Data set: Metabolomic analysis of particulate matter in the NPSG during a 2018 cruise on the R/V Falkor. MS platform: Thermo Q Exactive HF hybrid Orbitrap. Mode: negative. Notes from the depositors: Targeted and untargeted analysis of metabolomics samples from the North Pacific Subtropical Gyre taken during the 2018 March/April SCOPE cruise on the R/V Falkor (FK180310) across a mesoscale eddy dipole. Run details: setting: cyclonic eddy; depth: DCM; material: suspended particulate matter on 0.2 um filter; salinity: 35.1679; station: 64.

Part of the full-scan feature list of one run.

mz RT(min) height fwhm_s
130.040 3.31 3.4e5 4
227.426 3.31 1.8e5 23
329.161 3.31 1.6e5 94
96.056 3.31 1.6e5 13
108.056 3.31 1.4e5 12
135.970 3.32 5.7e5 69
285.135 3.32 1.8e5 74
60.016 3.32 1.3e5 9
334.896 3.32 1.1e5 10
61.115 3.34 6.1e5 12
60.870 3.34 5.9e5 12
60.975 3.34 1.9e5 30
393.213 3.34 1.2e5 7
331.140 3.35 1.8e5 100
61.003 3.35 1.2e5 5
203.056 3.35 9.3e4 5
61.027 3.37 2.8e5 28
169.086 3.37 1.3e5 37
122.060 3.40 1.0e5 5
349.187 3.41 1.3e5 27
194.076 3.44 1.5e5 17
257.140 3.44 1.4e5 5
158.007 3.44 1.1e5 13
249.098 3.46 1.5e5 35
321.156 3.48 1.0e5 8
293.125 3.49 1.0e5 34
299.150 3.51 1.7e5 54
312.902 3.51 1.6e5 8
255.088 3.51 1.4e5 9
61.002 3.52 5.8e5 9
89.023 3.52 1.4e5 65
405.213 3.52 1.4e5 87
153.091 3.52 1.1e5 10
186.006 3.54 2.0e5 14
122.060 3.54 9.6e4 8
118.040 3.55 3.6e5 4
130.040 3.55 3.1e5 8
60.957 3.55 2.0e5 4
191.093 3.55 1.1e5 10
65.013 3.57 6.1e5 5
129.018 3.57 3.9e5 338
171.067 3.57 3.7e5 5
148.051 3.57 3.6e5 7
162.067 3.57 2.6e5 11
287.114 3.58 2.3e5 24
60.974 3.58 2.0e5 24
227.092 3.58 1.9e5 7
144.975 3.58 1.5e5 76
433.245 3.58 9.1e4 8
60.957 3.60 3.0e5 50
60.974 3.60 1.8e5 12
110.975 3.63 2.0e5 15
167.071 3.63 1.2e5 19
60.016 3.64 1.7e5 21
336.328 3.64 1.4e5 21
225.113 3.64 1.3e5 14
131.035 3.66 3.5e5 11
65.013 3.67 6.6e5 6
82.029 3.67 5.9e5 4
134.035 3.67 3.9e5 5
138.066 3.67 2.6e5 13
74.024 3.67 2.0e5 40
185.118 3.69 1.1e5 5
60.967 3.70 6.3e5 6
301.166 3.70 1.7e5 9
213.113 3.70 1.0e5 8
61.004 3.72 1.9e5 18
325.185 3.73 1.0e5 13
65.013 3.75 7.0e5 5
60.870 3.75 5.8e5 9
171.067 3.75 4.8e5 5
120.056 3.75 4.8e5 5
118.040 3.75 4.6e5 5
130.040 3.75 3.9e5 5
163.062 3.75 3.9e5 21
186.078 3.75 3.8e5 7
231.124 3.76 1.1e5 35
122.060 3.76 1.0e5 16
158.007 3.79 1.4e5 14
134.046 3.81 5.6e5 14
135.970 3.81 5.0e5 13
61.009 3.81 1.9e5 50
345.156 3.81 1.7e5 5
562.874 3.81 1.4e5 12
61.027 3.82 2.6e5 33
78.918 3.82 2.1e5 21
227.092 3.82 1.9e5 50
111.044 3.82 1.4e5 35
205.108 3.82 1.1e5 14
153.091 3.82 9.5e4 6
216.095 3.82 9.3e4 8
105.959 3.84 4.8e5 153
293.124 3.84 1.3e5 5
82.953 3.84 1.2e5 8
189.113 3.84 1.1e5 9
123.044 3.84 9.0e4 7
114.935 3.85 6.7e5 41
60.016 3.87 1.3e5 8
165.019 3.88 1.3e5 44
283.119 3.88 1.0e5 11
65.013 3.90 6.0e5 5
92.024 3.90 5.3e5 4
171.067 3.90 3.4e5 5
175.061 3.90 3.0e5 29
95.024 3.90 2.5e5 7
110.035 3.90 2.5e5 5
125.035 3.90 1.8e5 8
243.087 3.90 1.6e5 41
93.008 3.90 1.4e5 8
96.008 3.90 1.4e5 8
108.019 3.90 1.3e5 9
86.024 3.91 3.8e5 8
294.904 3.91 1.3e5 13
99.019 3.93 2.0e5 33
60.870 3.94 5.8e5 5
116.933 3.94 3.7e5 78
301.166 3.94 1.5e5 26
164.065 3.96 1.6e5 18
287.150 3.96 1.1e5 9
61.017 3.97 6.7e5 14
93.000 3.97 3.2e5 13
61.036 3.97 2.3e5 17
119.034 3.97 1.7e5 21
185.118 3.97 1.4e5 13
260.123 3.97 1.4e5 15
349.187 3.97 1.3e5 6
166.050 3.97 1.0e5 11
131.035 3.99 4.0e5 5
133.051 3.99 2.6e5 4
146.072 3.99 1.5e5 7
183.066 3.99 1.1e5 8
61.018 4.01 3.5e5 5
120.056 4.02 4.0e5 3
257.939 4.02 1.2e5 10
405.213 4.04 1.6e5 5
299.114 4.04 1.3e5 19
393.214 4.04 1.3e5 18
167.071 4.04 1.0e5 6
60.974 4.05 1.4e5 15
101.035 4.07 2.4e5 49
124.998 4.07 1.4e5 62
255.124 4.07 1.2e5 24
142.962 4.07 9.0e4 11
60.870 4.08 5.2e5 5
61.003 4.08 2.5e5 10
199.061 4.08 9.0e4 9
71.013 4.10 6.4e5 25
117.055 4.10 1.8e5 67
319.140 4.10 1.3e5 30
203.056 4.10 9.6e4 15
245.140 4.11 1.6e5 42
60.016 4.11 1.5e5 9
389.182 4.11 1.2e5 35
227.425 4.13 1.4e5 5
96.008 4.13 1.1e5 6
60.870 4.14 5.5e5 8
115.039 4.14 3.0e5 79
180.093 4.14 2.7e5 8
312.902 4.14 1.3e5 43
65.013 4.16 4.6e5 5
127.039 4.16 3.5e5 154
107.024 4.16 1.6e5 10
124.051 4.16 1.6e5 9
110.035 4.16 1.3e5 16
99.019 4.16 1.2e5 5
100.039 4.16 1.2e5 33
178.080 4.17 1.1e5 19
339.905 4.19 7.0e5 158
227.421 4.19 2.1e5 39
113.060 4.19 2.1e5 67
200.173 4.19 1.3e5 37
205.108 4.19 1.3e5 23
137.035 4.19 1.1e5 5
325.185 4.19 1.0e5 12
261.135 4.20 1.8e5 49
257.939 4.20 1.4e5 5
125.899 4.20 1.3e5 20
311.169 4.20 1.3e5 16
123.044 4.20 1.2e5 17
215.165 4.22 1.7e5 69
125.060 4.23 1.4e5 33
60.974 4.25 1.8e5 44
363.167 4.26 1.8e5 34
61.027 4.28 2.7e5 13
153.091 4.28 1.3e5 7
260.122 4.29 1.7e5 31
231.124 4.29 1.6e5 12
87.008 4.31 5.2e5 5
278.133 4.31 2.0e5 50
164.071 4.31 1.7e5 18
293.125 4.31 1.1e5 26
166.050 4.31 1.1e5 31
122.060 4.31 1.1e5 11
560.876 4.32 2.6e5 15
305.161 4.32 1.2e5 11
249.098 4.32 1.1e5 22
292.149 4.32 9.5e4 8
247.082 4.34 1.2e5 12
155.071 4.35 2.7e5 80
227.423 4.35 1.7e5 8
